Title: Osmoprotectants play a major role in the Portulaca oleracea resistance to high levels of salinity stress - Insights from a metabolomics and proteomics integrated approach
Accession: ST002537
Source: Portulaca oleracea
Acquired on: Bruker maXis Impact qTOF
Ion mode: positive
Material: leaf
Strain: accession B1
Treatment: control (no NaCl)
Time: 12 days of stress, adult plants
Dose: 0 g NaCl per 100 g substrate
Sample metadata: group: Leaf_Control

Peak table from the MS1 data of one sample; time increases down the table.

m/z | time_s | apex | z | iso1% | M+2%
758.888 | 1030 | 1.0e3 | - | - | -
781.062 | 1031 | 8.2e2 | - | - | -
808.740 | 1031 | 8.1e2 | - | - | -
809.582 | 1032 | 1.1e3 | - | - | -
1013.230 | 1032 | 9.6e2 | - | - | -
907.768 | 1033 | 1.8e3 | - | - | -
868.124 | 1033 | 1.0e3 | - | - | -
523.867 | 1033 | 9.9e2 | - | - | -
397.273 | 1034 | 9.0e2 | - | - | -
513.845 | 1035 | 1.0e3 | - | - | -
642.803 | 1035 | 1.0e3 | - | - | -
453.788 | 1035 | 9.0e2 | - | - | -
521.772 | 1035 | 8.3e2 | - | - | -
908.773 | 1035 | 8.2e2 | - | - | -
522.599 | 1035 | 8.0e2 | - | - | -
587.359 | 1036 | 8.1e2 | - | - | -
834.757 | 1037 | 1.0e3 | - | - | -
299.259 | 1037 | 9.0e2 | - | - | -
368.426 | 1037 | 8.9e2 | - | - | -
433.334 | 1037 | 8.7e2 | - | - | -
739.205 | 1038 | 1.1e3 | - | - | -
720.602 | 1038 | 9.4e2 | - | - | -
758.554 | 1038 | 9.0e2 | - | - | -
468.394 | 1038 | 8.2e2 | - | - | -
739.875 | 1039 | 8.6e2 | - | - | -
719.860 | 1039 | 8.2e2 | - | - | -
700.699 | 1039 | 1.9e3 | - | - | -
929.838 | 1039 | 1.1e3 | - | - | -
777.900 | 1039 | 1.1e3 | - | - | -
300.896 | 1039 | 1.0e3 | - | - | -
664.466 | 1039 | 1.0e3 | - | - | -
926.167 | 1039 | 9.4e2 | - | - | -
883.719 | 1039 | 9.2e2 | - | - | -
698.675 | 1040 | 1.5e3 | - | - | -
955.815 | 1040 | 1.0e3 | - | - | -
505.856 | 1040 | 8.4e2 | - | - | -
424.898 | 1041 | 9.2e2 | - | - | -
862.790 | 1041 | 1.9e3 | 1 | 64 | -
550.630 | 1041 | 9.0e2 | - | - | -
701.700 | 1042 | 1.9e3 | - | - | -
797.583 | 1042 | 1.0e3 | - | - | -
721.628 | 1042 | 1.1e3 | - | - | -
356.910 | 1042 | 8.9e2 | - | - | -
908.867 | 1043 | 9.3e2 | - | - | -
722.632 | 1043 | 8.8e2 | - | - | -
750.736 | 1043 | 1.0e3 | - | - | -
304.898 | 1043 | 9.4e2 | - | - | -
378.903 | 1043 | 8.6e2 | - | - | -
933.793 | 1043 | 8.1e2 | - | - | -
705.652 | 1044 | 1.0e3 | - | - | -
300.896 | 1044 | 8.4e2 | - | - | -
703.631 | 1045 | 1.5e3 | - | - | -
781.059 | 1045 | 1.0e3 | - | - | -
482.407 | 1045 | 8.4e2 | - | - | -
888.806 | 1045 | 1.3e3 | - | - | -
939.830 | 1045 | 1.1e3 | - | - | -
297.244 | 1045 | 1.1e3 | - | - | -
681.495 | 1046 | 1.1e3 | - | - | -
934.884 | 1046 | 1.8e3 | - | - | -
739.207 | 1046 | 8.1e2 | - | - | -
857.703 | 1047 | 9.4e2 | - | - | -
522.600 | 1047 | 8.4e2 | - | - | -
846.706 | 1047 | 1.4e3 | - | - | -
759.223 | 1047 | 1.3e3 | - | - | -
505.856 | 1047 | 9.6e2 | - | - | -
898.787 | 1047 | 9.3e2 | - | - | -
587.361 | 1048 | 9.4e2 | - | - | -
836.279 | 1048 | 9.4e2 | - | - | -
797.250 | 1048 | 8.4e2 | - | - | -
299.260 | 1048 | 8.1e2 | - | - | -
664.469 | 1048 | 9.2e2 | - | - | -
710.683 | 1049 | 1.2e3 | - | - | -
897.146 | 1049 | 1.0e3 | 2 | 96 | -
1011.919 | 1049 | 9.4e2 | - | - | -
894.320 | 1049 | 8.3e2 | - | - | -
935.887 | 1049 | 1.1e3 | - | - | -
549.408 | 1050 | 9.4e2 | - | - | -
829.728 | 1050 | 1.3e3 | - | - | -
670.651 | 1050 | 1.1e3 | - | - | -
758.552 | 1050 | 9.2e2 | - | - | -
889.808 | 1051 | 9.0e2 | - | - | -
816.930 | 1051 | 9.0e2 | - | - | -
720.194 | 1051 | 8.9e2 | - | - | -
700.664 | 1052 | 1.3e3 | - | - | -
1010.917 | 1052 | 1.0e3 | - | - | -
470.336 | 1052 | 9.6e2 | - | - | -
797.582 | 1052 | 8.1e2 | - | - | -
928.828 | 1052 | 2.0e3 | 1 | 37 | -
513.845 | 1053 | 1.3e3 | - | - | -
531.855 | 1053 | 1.2e3 | - | - | -
692.586 | 1053 | 1.2e3 | - | - | -
949.758 | 1054 | 1.2e3 | - | - | -
797.915 | 1054 | 9.2e2 | - | - | -
961.902 | 1054 | 8.9e2 | - | - | -
424.366 | 1054 | 8.2e2 | - | - | -
830.732 | 1055 | 9.0e2 | - | - | -
458.264 | 1055 | 8.1e2 | - | - | -
379.015 | 1055 | 8.1e2 | - | - | -
751.539 | 1055 | 8.1e2 | - | - | -
874.972 | 1056 | 1.1e3 | - | - | -
